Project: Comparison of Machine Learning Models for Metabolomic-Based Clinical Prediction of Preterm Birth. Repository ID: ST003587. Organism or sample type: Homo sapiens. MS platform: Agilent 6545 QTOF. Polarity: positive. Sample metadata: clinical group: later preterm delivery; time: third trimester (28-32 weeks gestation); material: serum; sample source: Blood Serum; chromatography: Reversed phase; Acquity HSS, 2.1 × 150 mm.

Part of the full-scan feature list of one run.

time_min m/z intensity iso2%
6.40 299.144 5.7e2 -
6.41 130.065 1.1e3 -
6.41 279.119 7.9e2 -
6.42 351.176 5.4e2 -
6.43 285.129 2.6e3 -
6.43 239.124 1.1e3 -
6.43 265.140 9.1e2 -
6.43 155.038 7.7e2 -
6.43 397.731 6.0e2 -
6.43 252.123 3.1e3 -
6.43 192.107 8.4e2 -
6.43 202.082 5.8e2 -
6.44 315.177 3.4e3 -
6.44 122.096 3.0e3 -
6.44 389.249 2.0e3 -
6.44 653.369 5.4e2 -
6.45 121.089 7.7e2 -
6.45 243.156 1.9e3 -
6.45 342.106 6.9e2 -
6.46 369.150 3.4e3 -
6.46 249.109 1.8e3 -
6.46 397.229 1.5e3 -
6.47 195.099 2.0e3 -
6.47 433.275 1.7e3 -
6.47 495.218 6.0e2 -
6.48 309.130 1.0e3 -
6.48 341.192 5.6e2 -
6.49 246.242 2.1e3 -
6.50 367.135 3.9e3 -
6.50 340.208 5.8e2 -
6.50 419.744 5.4e2 -
6.52 339.176 3.4e3 -
6.52 477.302 2.7e3 -
6.52 419.242 1.1e3 -
6.52 441.254 9.5e2 -
6.53 216.195 1.8e3 -
6.53 214.143 1.4e3 -
6.53 304.028 5.7e2 -
6.53 302.031 9.0e2 -
6.53 159.116 5.5e2 -
6.54 314.231 5.7e2 -
6.54 287.182 1.2e3 -
6.54 219.174 9.1e2 -
6.54 267.155 7.3e2 -
6.55 279.203 6.8e2 -
6.56 521.327 3.4e3 -
6.56 280.187 2.1e3 -
6.57 235.094 9.9e2 -
6.58 277.140 1.6e3 -
6.58 291.119 8.5e2 -
6.58 463.268 8.1e2 -
6.58 275.124 6.3e2 -
6.58 237.145 4.2e3 -
6.58 120.080 5.4e2 -
6.59 227.104 3.8e3 -
6.59 253.140 2.4e3 -
6.59 294.167 6.3e2 -
6.59 205.122 5.8e2 -
6.59 106.065 5.8e2 -
6.59 267.120 2.8e3 -
6.59 107.085 5.9e2 -
6.60 216.099 1.0e3 -
6.60 122.096 3.7e3 -
6.61 263.124 1.6e3 -
6.61 565.354 3.8e3 -
6.61 206.117 8.4e2 -
6.61 178.122 7.8e2 -
6.61 160.111 7.0e2 -
6.61 311.109 5.5e2 -
6.62 193.120 2.7e3 -
6.62 261.169 9.9e2 -
6.62 243.158 9.1e2 -
6.62 170.575 7.7e2 -
6.63 285.166 1.2e3 -
6.63 331.208 2.5e3 -
6.64 214.143 1.7e3 -
6.64 305.134 1.3e3 -
6.65 352.172 3.5e3 -
6.66 285.129 1.5e3 -
6.67 609.380 3.6e3 -
6.68 241.177 1.2e3 -
6.68 186.956 7.5e2 -
6.68 227.126 7.0e2 -
6.68 654.409 7.7e2 -
6.68 257.135 7.5e2 -
6.69 327.176 2.7e3 -
6.69 331.150 1.1e3 -
6.69 231.099 7.6e2 -
6.70 653.406 3.0e3 -
6.70 205.083 9.4e2 -
6.70 311.145 8.8e2 -
6.70 170.154 2.2e3 -
6.71 360.211 1.6e3 -
6.71 313.160 6.4e2 -
6.72 375.234 2.0e3 -
6.73 101.950 1.2e3 -
6.73 296.154 7.4e2 -
6.73 325.161 6.9e2 -
6.74 697.432 1.8e3 -
6.75 382.725 9.9e2 -
6.75 301.161 8.4e2 -
6.75 360.712 6.3e2 -
6.76 208.133 1.4e3 -
6.76 406.218 2.2e3 -
6.76 340.210 1.7e3 -
6.76 741.458 1.0e3 -
6.76 247.130 6.7e2 -
6.77 382.223 2.2e3 -
6.77 419.260 1.1e3 -
6.77 785.484 5.5e2 -
6.78 261.109 2.1e3 -
6.78 158.153 7.3e2 -
6.79 237.145 3.2e3 -
6.79 404.236 2.3e3 -
6.79 334.236 1.4e3 -
6.80 237.109 4.3e3 -
6.80 251.124 1.2e3 -
6.80 323.181 9.8e2 -
6.80 329.192 8.8e2 -
6.81 193.120 2.5e3 -
6.81 623.359 5.4e2 -
6.81 183.101 2.1e3 -
6.81 426.250 2.0e3 -
6.81 123.080 1.5e3 -
6.82 267.120 2.3e3 -
6.82 339.176 8.9e2 -
6.82 231.099 1.2e3 -
6.82 210.146 1.1e3 -
6.82 345.187 6.5e2 -
6.83 277.104 1.9e3 -
6.83 217.081 5.8e2 -
6.84 211.596 1.2e3 -
6.84 425.212 7.2e2 -
6.84 126.549 6.2e2 -
6.84 234.110 5.8e2 -
6.85 292.189 1.7e3 -
6.85 448.263 1.6e3 -
6.85 213.111 7.0e2 -
6.85 235.094 6.0e2 -
6.85 515.244 7.2e2 -
6.86 219.174 9.4e2 -
6.86 463.285 6.0e2 -
6.87 470.275 1.3e3 -
6.87 492.289 1.1e3 -
6.89 264.157 1.2e3 -
6.89 205.120 1.1e3 -
6.89 315.176 6.6e2 -
6.89 389.213 8.8e2 -
6.90 337.124 1.6e3 -
6.90 369.141 6.2e2 -
6.90 301.197 7.0e2 -
6.90 373.218 6.4e2 -
6.91 473.234 7.5e2 -
6.91 323.145 6.9e2 -
6.92 326.051 7.0e2 -
6.92 195.137 2.1e3 -
6.92 157.122 1.9e3 -
6.92 132.549 1.8e3 -
6.92 443.193 1.4e3 -
6.92 142.056 1.1e3 -
6.92 302.044 8.8e2 -
6.92 287.079 8.5e2 -
6.92 112.036 8.4e2 -
6.92 223.130 5.7e2 -
6.92 162.068 5.6e2 -
6.92 219.097 5.5e2 -
6.93 449.210 2.9e3 -
6.93 222.101 2.4e3 -
6.93 125.095 2.0e3 -
6.93 203.127 1.1e3 -
6.93 153.090 1.1e3 -
6.93 230.175 8.6e2 -
6.93 271.151 6.5e2 -
6.93 91.054 5.5e2 -
6.93 282.100 1.2e3 -
6.93 167.065 6.4e2 -
6.93 180.174 5.6e2 -
6.93 202.120 5.5e2 -
6.94 212.020 4.3e3 9
6.94 107.086 1.0e3 -
6.94 291.119 9.8e2 -
6.94 198.185 9.4e2 -
6.94 514.302 7.7e2 -
6.94 536.315 5.7e2 -
6.94 289.140 5.4e2 -
6.95 209.117 3.5e3 -
6.95 223.094 1.0e3 -
6.95 288.154 7.5e2 -
6.95 135.080 1.6e3 -
6.95 439.192 7.2e2 -
6.95 433.239 7.0e2 -
6.95 411.227 5.7e2 -
6.96 251.161 2.4e3 -
6.96 163.038 7.3e2 -
6.96 158.153 6.5e2 -
6.96 219.138 5.4e2 -
6.97 252.161 7.0e2 -
6.97 214.149 6.2e2 -
6.97 423.197 1.8e3 -
6.97 279.038 1.5e3 -
6.97 217.046 6.3e2 -
6.98 279.119 7.2e2 -
6.98 128.951 1.3e3 -
7.00 193.119 1.5e3 -
7.00 367.135 8.9e2 -
7.00 316.247 7.9e2 -
7.00 263.132 6.2e2 -
7.00 259.129 5.9e2 -
7.00 139.112 5.8e2 -
7.01 337.161 2.0e3 -
7.01 265.104 1.9e3 -
7.02 209.151 8.9e2 -
7.02 237.109 2.9e3 -
7.02 169.086 1.4e3 -
7.02 167.106 5.4e2 -
7.03 295.114 7.1e2 -
7.03 321.130 5.4e2 -
7.04 186.149 1.6e3 -
7.04 278.137 5.4e2 -
7.05 447.291 6.1e2 -
7.05 121.101 5.8e2 -
7.05 91.007 5.5e2 -
7.05 337.197 7.6e2 -
7.05 173.165 6.4e2 -
7.06 233.114 3.7e3 -
7.06 483.254 1.1e3 -
7.06 96.960 5.6e2 -
7.06 261.109 2.2e3 -
7.06 535.343 1.3e3 -
7.06 491.317 5.9e2 -
7.07 236.161 3.7e3 -
7.07 269.171 6.1e2 -
7.07 292.189 6.2e2 -
7.08 292.152 3.1e3 -
7.08 133.064 1.1e3 -
7.08 221.114 9.3e2 -
7.08 119.086 8.9e2 -
7.08 235.026 8.5e2 -
7.08 579.369 1.7e3 -
7.08 189.022 1.4e3 -
7.08 151.075 7.0e2 -
7.08 236.065 6.3e2 -
7.08 291.018 6.1e2 -
7.09 331.150 3.4e3 -
7.09 291.119 2.1e3 -
7.09 421.181 1.4e3 -
7.09 223.130 6.1e2 -
7.10 623.395 2.3e3 -
7.10 230.048 1.2e3 -
7.10 191.163 5.8e2 -
7.11 315.176 4.2e3 -
7.11 253.104 2.8e3 -
7.11 247.129 7.1e2 -
7.11 624.399 5.6e2 -
7.12 667.421 2.1e3 -
7.12 157.083 5.8e2 -
7.12 711.448 1.5e3 -
7.12 407.202 1.1e3 -
7.12 755.474 1.0e3 -
7.12 327.176 6.5e2 -
7.12 585.268 5.5e2 -
7.13 142.976 9.7e2 -
7.13 389.232 2.4e3 -
7.13 68.993 1.5e3 -
7.13 153.127 1.1e3 -
7.13 171.138 7.9e2 -
7.14 341.192 2.5e3 -
7.14 411.244 2.4e3 -
7.14 367.218 1.7e3 -
7.14 249.145 1.1e3 -
7.16 433.759 1.1e3 -
7.16 269.135 8.6e2 -
7.16 145.065 1.7e3 -
7.17 411.746 1.1e3 -
7.17 142.041 1.0e3 -
7.17 117.069 9.2e2 -
7.17 537.300 6.8e2 -
7.17 185.057 6.4e2 -
7.17 163.075 4.1e3 -
7.17 205.119 2.5e3 -
7.17 455.270 2.2e3 -
7.17 209.115 1.6e3 -
7.17 121.528 6.7e2 -
7.17 422.266 5.8e2 -
7.17 238.104 5.7e2 -
7.18 433.258 2.5e3 -
7.18 328.095 1.1e3 -
7.18 477.785 8.7e2 -
7.18 404.124 6.0e2 -
7.18 382.143 1.8e3 -
7.18 239.163 1.4e3 -
7.18 381.187 1.1e3 -
7.18 376.126 7.4e2 -
7.18 398.107 7.3e2 -
7.18 799.500 6.9e2 -
7.19 313.132 4.2e3 -
7.19 294.158 3.5e3 -
7.19 320.182 2.7e3 -
7.19 359.136 1.9e3 -
7.19 158.153 1.5e3 -
7.19 171.101 1.1e3 -
7.19 329.103 8.4e2 -
7.19 203.094 7.7e2 -
7.19 185.569 6.6e2 -
7.19 609.291 5.7e2 -
7.19 227.059 2.2e3 -
7.19 587.308 1.8e3 -
7.19 125.096 9.5e2 -
7.19 393.187 7.7e2 -
7.19 169.594 5.7e2 -
7.20 301.197 1.8e3 -
7.20 477.285 1.8e3 -
7.20 369.121 5.7e2 -
7.21 499.296 1.5e3 -
7.21 321.166 9.5e2 -
7.21 389.243 1.8e3 -
7.22 277.118 1.4e3 -
7.22 521.310 1.3e3 -
7.22 421.181 1.1e3 -
7.22 130.533 6.0e2 -
7.22 252.634 1.4e3 -
7.22 430.293 8.2e2 -
7.22 390.225 7.2e2 -
7.22 553.230 6.3e2 -
7.23 488.297 4.2e3 -
7.23 466.314 3.8e3 -
7.23 160.544 2.4e3 -
7.23 138.549 1.8e3 -
7.23 412.283 1.0e3 -
7.23 543.323 8.4e2 -
7.23 325.058 7.6e2 -
7.23 260.080 6.7e2 -
7.23 241.107 8.7e2 -
7.23 353.192 8.0e2 -
7.23 253.139 7.9e2 -
7.24 391.208 1.2e3 -
7.24 559.246 7.2e2 -
7.24 565.336 6.0e2 -
7.24 249.107 3.8e3 -
7.24 263.088 3.6e3 -
7.24 266.145 2.7e3 -
7.24 339.176 2.4e3 -
7.24 361.709 7.1e2 -
7.24 369.155 7.0e2 -
7.24 217.119 5.7e2 -
7.24 531.282 5.4e2 -
7.25 309.166 3.4e3 -
7.25 285.070 2.8e3 -
7.25 497.204 1.4e3 -
7.26 358.181 3.1e3 -
7.26 375.220 9.4e2 -
7.26 313.161 8.6e2 -
7.26 441.207 6.8e2 -
7.26 512.169 5.5e2 -
7.26 131.001 4.1e3 -
7.26 127.112 3.5e3 -
7.26 172.027 2.1e3 -
7.26 150.072 1.8e3 -
7.26 188.000 1.5e3 -
7.26 175.080 1.0e3 -
7.26 109.101 9.4e2 -
7.26 190.000 8.3e2 -
7.26 145.122 7.4e2 -
7.27 320.100 3.7e3 -
7.27 345.223 3.3e3 -
7.27 293.135 1.7e3 -
7.27 490.220 1.4e3 -
7.27 57.069 1.3e3 -
7.27 230.143 1.1e3 -
7.27 538.252 1.0e3 -
7.27 291.155 8.9e2 -
7.27 371.098 7.6e2 -
7.27 167.142 7.3e2 -
7.27 459.290 6.1e2 -
7.27 240.129 6.0e2 -
7.27 521.261 1.9e3 -
7.27 170.083 1.6e3 -
7.27 327.140 1.5e3 -
7.27 265.140 1.3e3 -
7.27 246.118 7.5e2 -
7.28 313.096 1.4e3 -
7.28 208.169 1.2e3 -
7.28 267.155 7.0e2 -
7.28 157.083 6.9e2 -
7.28 440.246 6.4e2 -
7.28 255.113 6.4e2 -
7.29 265.176 4.0e3 -
7.30 325.161 6.1e2 -
7.30 389.249 3.7e3 -
7.30 418.234 5.5e2 -
7.32 433.275 2.4e3 -
7.32 266.179 6.0e2 -
7.32 261.144 8.6e2 -
7.32 462.261 6.0e2 -
7.33 247.130 3.1e3 -
7.34 255.156 1.8e3 -
7.34 156.578 7.1e2 -
7.35 193.120 9.4e2 -
7.35 329.194 6.3e2 -
7.35 185.153 6.0e2 -
